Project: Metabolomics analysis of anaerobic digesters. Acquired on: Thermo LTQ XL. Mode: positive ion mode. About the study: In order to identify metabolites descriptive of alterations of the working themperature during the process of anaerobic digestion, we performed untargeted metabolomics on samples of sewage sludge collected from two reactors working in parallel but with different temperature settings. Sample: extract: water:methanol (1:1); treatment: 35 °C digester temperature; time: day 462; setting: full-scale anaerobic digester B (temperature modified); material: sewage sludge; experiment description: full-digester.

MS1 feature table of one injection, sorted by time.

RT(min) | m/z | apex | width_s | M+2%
6.57 | 112.888 | 1.4e4 | 26 | -
6.57 | 318.279 | 1.3e4 | 12 | -
6.57 | 242.237 | 1.2e4 | 15 | -
6.57 | 541.261 | 1.1e4 | 18 | -
6.57 | 547.402 | 9.1e3 | 14 | -
6.57 | 257.261 | 9.1e3 | 8 | -
6.57 | 112.624 | 8.5e3 | 12 | -
6.57 | 507.327 | 8.1e3 | 4 | -
6.57 | 394.353 | 8.0e3 | 14 | -
6.58 | 459.351 | 8.5e3 | 55 | -
6.60 | 415.145 | 1.0e4 | 8 | -
6.61 | 284.331 | 8.2e4 | 10 | -
6.61 | 83.060 | 1.2e4 | 10 | -
6.61 | 536.326 | 1.1e4 | 23 | -
6.63 | 246.243 | 1.2e5 | 14 | -
6.63 | 269.080 | 1.1e4 | 32 | -
6.63 | 164.113 | 8.9e3 | 5 | -
6.64 | 316.296 | 1.7e4 | 13 | -
6.66 | 435.250 | 1.3e4 | 17 | -
6.67 | 256.300 | 1.2e4 | 16 | -
6.69 | 242.284 | 1.4e5 | 29 | -
6.69 | 112.895 | 1.9e4 | 27 | -
6.69 | 455.350 | 8.7e3 | 8 | -
6.69 | 113.071 | 7.9e3 | 15 | -
6.70 | 362.326 | 6.3e4 | 13 | -
6.70 | 275.271 | 2.2e4 | 5 | -
6.70 | 320.294 | 1.6e4 | 14 | -
6.70 | 114.091 | 1.4e4 | 5 | -
6.70 | 219.215 | 9.8e3 | 15 | -
6.70 | 276.276 | 8.9e3 | 10 | -
6.70 | 318.308 | 8.8e3 | 8 | -
6.72 | 287.116 | 4.0e4 | 9 | -
6.73 | 313.154 | 1.3e4 | 12 | -
6.75 | 274.267 | 6.3e4 | 5 | -
6.75 | 325.227 | 1.7e4 | 11 | -
6.76 | 79.989 | 2.6e5 | 5 | -
6.76 | 564.358 | 2.4e4 | 15 | -
6.76 | 83.060 | 1.2e4 | 13 | -
6.76 | 393.247 | 1.1e4 | 13 | -
6.76 | 320.307 | 8.5e3 | 10 | -
6.76 | 371.265 | 8.3e3 | 14 | -
6.78 | 328.321 | 2.4e4 | 34 | -
6.80 | 123.091 | 1.9e5 | 24 | -
6.80 | 330.336 | 3.7e4 | 31 | -
6.80 | 585.287 | 1.1e4 | 20 | -
6.80 | 429.318 | 1.1e4 | 18 | -
6.81 | 228.268 | 6.5e4 | 8 | -
6.81 | 214.253 | 4.6e4 | 13 | -
6.81 | 176.139 | 3.0e4 | 19 | -
6.83 | 165.109 | 3.5e4 | 14 | -
6.84 | 356.352 | 2.4e4 | 21 | -
6.84 | 358.368 | 1.8e4 | 41 | -
6.84 | 117.114 | 9.1e3 | 9 | -
6.84 | 274.284 | 9.0e3 | 8 | -
6.84 | 316.321 | 8.0e3 | 31 | -
6.86 | 111.066 | 1.4e4 | 24 | -
6.87 | 79.989 | 2.9e5 | 14 | -
6.87 | 218.211 | 5.8e4 | 16 | -
6.87 | 120.966 | 1.4e4 | 13 | -
6.87 | 274.263 | 1.2e4 | 8 | -
6.87 | 463.303 | 9.1e3 | 16 | -
6.87 | 331.340 | 8.8e3 | 15 | -
6.89 | 170.128 | 9.5e3 | 10 | -
6.89 | 286.310 | 9.2e3 | 14 | -
6.89 | 370.332 | 8.5e3 | 4 | -
6.90 | 60.044 | 3.2e5 | 19 | -
6.90 | 118.086 | 5.8e4 | 28 | -
6.90 | 96.921 | 1.7e4 | 30 | -
6.90 | 216.232 | 8.7e3 | 10 | -
6.90 | 394.352 | 8.3e3 | 12 | -
6.92 | 200.237 | 1.5e5 | 8 | -
6.92 | 246.206 | 1.3e5 | 30 | -
6.92 | 102.074 | 1.7e4 | 9 | -
6.92 | 278.211 | 1.2e4 | 5 | -
6.93 | 287.116 | 4.3e4 | 10 | -
6.95 | 186.221 | 1.7e5 | 7 | -
6.95 | 117.113 | 1.1e4 | 22 | -
6.95 | 195.122 | 7.9e3 | 9 | -
6.96 | 258.279 | 5.8e4 | 12 | -
6.96 | 230.239 | 2.8e4 | 5 | -
6.96 | 260.258 | 2.7e4 | 12 | -
6.96 | 230.256 | 2.0e4 | 12 | -
6.96 | 372.347 | 1.9e4 | 30 | -
6.96 | 324.277 | 1.5e4 | 6 | -
6.98 | 74.096 | 4.9e4 | 40 | -
6.98 | 262.201 | 1.1e4 | 22 | -
6.98 | 288.300 | 9.5e3 | 4 | -
6.99 | 231.244 | 1.5e4 | 9 | -
6.99 | 337.126 | 9.6e3 | 30 | -
7.01 | 197.165 | 8.4e3 | 10 | -
7.02 | 123.091 | 2.6e5 | 17 | -
7.02 | 230.236 | 1.6e4 | 11 | -
7.02 | 231.245 | 1.2e4 | 6 | -
7.04 | 230.254 | 3.4e4 | 11 | -
7.04 | 114.893 | 9.4e3 | 7 | -
7.05 | 60.044 | 3.7e5 | 10 | -
7.05 | 230.259 | 2.2e4 | 7 | -
7.05 | 247.209 | 1.7e4 | 20 | -
7.05 | 114.091 | 1.2e4 | 13 | -
7.05 | 629.314 | 9.9e3 | 28 | -
7.07 | 415.324 | 9.4e3 | 12 | -
7.07 | 105.042 | 8.4e3 | 36 | -
7.08 | 130.159 | 2.4e5 | 22 | -
7.08 | 274.237 | 1.3e4 | 28 | -
7.08 | 83.060 | 1.0e4 | 21 | -
7.10 | 334.295 | 8.6e4 | 9 | -
7.10 | 302.268 | 2.2e4 | 9 | -
7.10 | 580.353 | 1.3e4 | 21 | -
7.10 | 59.061 | 1.2e4 | 8 | -
7.10 | 56.049 | 8.1e3 | 8 | -
7.11 | 202.216 | 1.8e4 | 9 | -
7.11 | 269.080 | 1.0e4 | 11 | -
7.13 | 608.384 | 2.9e4 | 14 | -
7.14 | 165.109 | 4.4e4 | 17 | -
7.14 | 321.152 | 1.3e4 | 13 | -
7.14 | 378.321 | 1.0e4 | 31 | -
7.14 | 340.238 | 9.9e3 | 13 | -
7.16 | 131.162 | 1.4e4 | 36 | -
7.17 | 74.096 | 4.8e4 | 13 | -
7.17 | 81.987 | 1.6e4 | 7 | -
7.17 | 124.086 | 1.5e4 | 10 | -
7.17 | 739.571 | 1.2e4 | 36 | -
7.17 | 207.159 | 8.1e3 | 9 | -
7.19 | 60.044 | 4.2e5 | 7 | -
7.19 | 287.117 | 5.7e4 | 16 | -
7.19 | 303.308 | 8.2e3 | 38 | -
7.20 | 79.989 | 3.4e5 | 14 | -
7.20 | 64.015 | 2.6e5 | 29 | -
7.20 | 288.253 | 8.9e4 | 30 | -
7.20 | 392.222 | 9.9e3 | 6 | -
7.20 | 260.222 | 9.8e3 | 15 | -
7.20 | 507.328 | 8.8e3 | 13 | -
7.20 | 114.893 | 7.9e3 | 12 | -
7.22 | 319.115 | 3.7e4 | 28 | -
7.22 | 298.186 | 3.0e4 | 24 | -
7.23 | 286.274 | 7.6e4 | 8 | -
7.23 | 346.332 | 2.6e4 | 8 | -
7.23 | 482.404 | 1.3e4 | 21 | -
7.23 | 306.264 | 1.1e4 | 53 | -
7.25 | 165.109 | 5.5e4 | 14 | -
7.25 | 590.425 | 1.3e4 | 60 | -
7.25 | 297.127 | 1.0e4 | 22 | -
7.26 | 199.180 | 8.8e3 | 9 | -
7.26 | 246.242 | 8.3e3 | 6 | -
7.27 | 81.044 | 1.1e4 | 20 | -
7.29 | 739.575 | 1.0e4 | 8 | -
7.30 | 679.491 | 1.1e4 | 4 | -
7.32 | 526.430 | 1.0e4 | 30 | -
7.32 | 755.431 | 8.9e3 | 9 | -
7.33 | 285.290 | 2.4e4 | 5 | -
7.33 | 361.731 | 1.8e4 | 20 | -
7.33 | 114.091 | 1.6e4 | 14 | -
7.33 | 164.106 | 1.5e4 | 16 | -
7.33 | 81.987 | 1.1e4 | 12 | -
7.33 | 567.329 | 9.8e3 | 15 | -
7.33 | 329.149 | 9.8e3 | 12 | -
7.35 | 123.091 | 3.5e5 | 20 | -
7.35 | 79.989 | 3.5e5 | 12 | -
7.35 | 279.170 | 8.1e4 | 24 | -
7.35 | 228.232 | 1.4e4 | 15 | -
7.36 | 171.149 | 4.8e4 | 212 | -
7.36 | 66.149 | 1.0e4 | 77 | -
7.36 | 382.028 | 8.4e3 | 14 | -
7.38 | 652.411 | 2.9e4 | 9 | -
7.38 | 359.222 | 1.8e4 | 17 | -
7.38 | 146.093 | 1.5e4 | 16 | -
7.38 | 325.072 | 1.0e4 | 33 | -
7.39 | 698.986 | 1.6e4 | 9 | -
7.39 | 624.379 | 1.1e4 | 27 | -
7.41 | 717.467 | 3.2e5 | 20 | 6
7.41 | 340.259 | 1.1e5 | 5 | -
7.41 | 268.097 | 2.5e4 | 8 | -
7.41 | 250.180 | 1.4e4 | 6 | -
7.41 | 360.737 | 1.4e4 | 17 | -
7.41 | 390.357 | 1.4e4 | 10 | -
7.41 | 280.173 | 1.3e4 | 26 | -
7.41 | 673.340 | 9.7e3 | 12 | -
7.41 | 378.238 | 9.1e3 | 8 | -
7.42 | 738.569 | 5.3e4 | 40 | -
7.42 | 546.399 | 2.2e4 | 58 | -
7.42 | 114.091 | 2.0e4 | 31 | -
7.42 | 419.276 | 1.4e4 | 56 | -
7.42 | 264.196 | 9.1e3 | 14 | -
7.44 | 265.154 | 3.1e4 | 14 | -
7.44 | 358.270 | 2.7e4 | 16 | -
7.44 | 359.728 | 1.8e4 | 12 | -
7.44 | 682.523 | 1.2e4 | 5 | -
7.44 | 83.060 | 1.0e4 | 5 | -
7.44 | 394.352 | 9.0e3 | 23 | -
7.45 | 361.229 | 3.2e4 | 18 | -
7.45 | 698.485 | 2.2e4 | 11 | -
7.45 | 286.119 | 1.9e4 | 11 | -
7.47 | 737.565 | 1.4e5 | 32 | -
7.47 | 704.503 | 1.9e4 | 27 | -
7.47 | 306.263 | 1.8e4 | 5 | -
7.47 | 399.358 | 1.2e4 | 12 | -
7.48 | 753.435 | 3.5e4 | 23 | 36
7.48 | 458.347 | 3.1e4 | 58 | -
7.48 | 258.243 | 1.7e4 | 4 | -
7.48 | 478.409 | 1.4e4 | 4 | -
